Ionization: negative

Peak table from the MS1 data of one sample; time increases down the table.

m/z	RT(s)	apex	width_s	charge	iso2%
361.713	1113	2.1e1	15	-	-
515.594	1113	1.1e1	7	-	-
516.600	1114	1.1e1	8	-	-
166.888	1114	8.1e0	10	-	-
392.826	1115	1.9e1	10	-	-
216.825	1115	1.6e1	5	-	-
296.784	1116	1.7e1	17	-	-
190.927	1117	1.3e1	21	-	-
451.673	1118	1.5e1	13	-	-
262.820	1119	1.6e1	10	-	-
116.928	1119	1.2e1	17	-	-
397.690	1119	1.1e1	8	-	-
523.635	1119	1.0e1	11	-	-
247.802	1119	9.1e0	6	-	-
252.784	1119	6.1e0	7	-	-
247.937	1120	2.2e1	14	-	-
553.580	1120	8.4e0	6	-	-
173.867	1120	7.1e0	10	-	-
146.934	1121	1.4e1	9	-	-
396.834	1121	1.3e1	8	-	-
476.719	1121	8.1e0	8	-	-
666.494	1121	6.1e0	11	-	-
317.738	1121	5.1e0	7	-	-
363.720	1122	1.9e1	12	-	-
187.885	1122	1.5e1	14	-	-
365.724	1122	1.4e1	9	-	-
526.593	1122	7.3e0	8	-	-
218.827	1123	2.0e1	9	-	-
402.689	1123	1.2e1	4	-	-
270.796	1123	6.4e0	8	-	-
220.824	1124	1.3e1	16	-	-
260.821	1125	9.1e0	10	-	-
242.858	1126	7.1e0	7	-	-
443.686	1126	7.1e0	13	-	-
245.814	1129	1.2e1	12	-	-
454.675	1129	1.0e1	16	-	-
529.698	1129	1.0e1	8	-	-
404.701	1129	8.1e0	8	-	-
393.829	1130	1.6e1	6	-	-
396.823	1130	1.3e1	9	-	-
248.805	1130	5.5e0	5	-	-
737.453	1130	4.5e0	9	-	-
389.821	1131	8.9e0	10	-	-
579.542	1131	6.1e0	9	-	-
362.720	1132	2.2e1	8	-	-
450.664	1132	1.4e1	9	-	-
215.825	1132	1.3e1	16	-	-
430.644	1132	4.1e0	7	-	-
216.822	1133	1.9e1	15	-	-
358.715	1133	1.4e1	18	-	-
259.824	1133	9.1e0	7	-	-
468.651	1133	6.2e0	6	-	-
371.707	1133	4.9e0	7	-	-
163.888	1135	9.1e0	9	-	-
306.871	1136	1.2e1	9	-	-
598.558	1136	7.1e0	13	-	-
602.547	1136	7.1e0	9	-	-
262.821	1136	7.1e0	8	-	-
142.895	1137	1.5e1	10	-	-
392.829	1137	1.4e1	10	-	-
270.857	1137	8.9e0	4	-	-
257.827	1137	6.1e0	4	-	-
670.545	1137	5.1e0	5	-	-
396.830	1139	1.1e1	10	-	-
390.829	1140	1.5e1	9	-	-
298.787	1140	1.4e1	16	-	-
357.709	1140	1.3e1	6	-	-
240.865	1140	1.0e1	9	-	-
320.765	1140	8.8e0	8	-	-
116.928	1141	1.0e1	13	-	-
216.827	1142	1.8e1	8	-	-
214.826	1142	1.2e1	5	-	-
259.819	1143	1.2e1	13	-	-
190.886	1147	1.3e1	16	-	-
247.808	1147	1.1e1	27	-	-
309.781	1149	1.9e1	4	-	-
364.710	1152	1.4e1	8	-	-
178.853	1152	1.2e1	7	-	-
116.925	1152	1.2e1	5	-	-
320.754	1152	1.1e1	7	-	-
140.896	1154	1.2e1	7	-	-
296.784	1154	1.0e1	6	-	-
259.817	1155	1.3e1	7	-	-
218.831	1155	1.0e1	4	-	-
597.584	1155	9.1e0	7	-	-
243.857	1156	5.1e0	12	-	-
122.970	1157	1.7e1	17	-	-
163.887	1157	1.5e1	8	-	-
394.830	1158	1.6e1	16	-	-
116.928	1158	1.6e1	8	-	-
352.845	1158	1.0e1	8	-	-
593.568	1158	8.1e0	7	-	-
599.559	1158	5.4e0	6	-	-
394.835	1159	1.5e1	11	-	-
365.703	1160	8.1e0	9	-	-
183.012	1160	5.1e0	8	-	-
319.742	1160	5.1e0	5	-	-
140.898	1162	1.1e1	7	-	-
344.858	1162	7.1e0	6	-	-
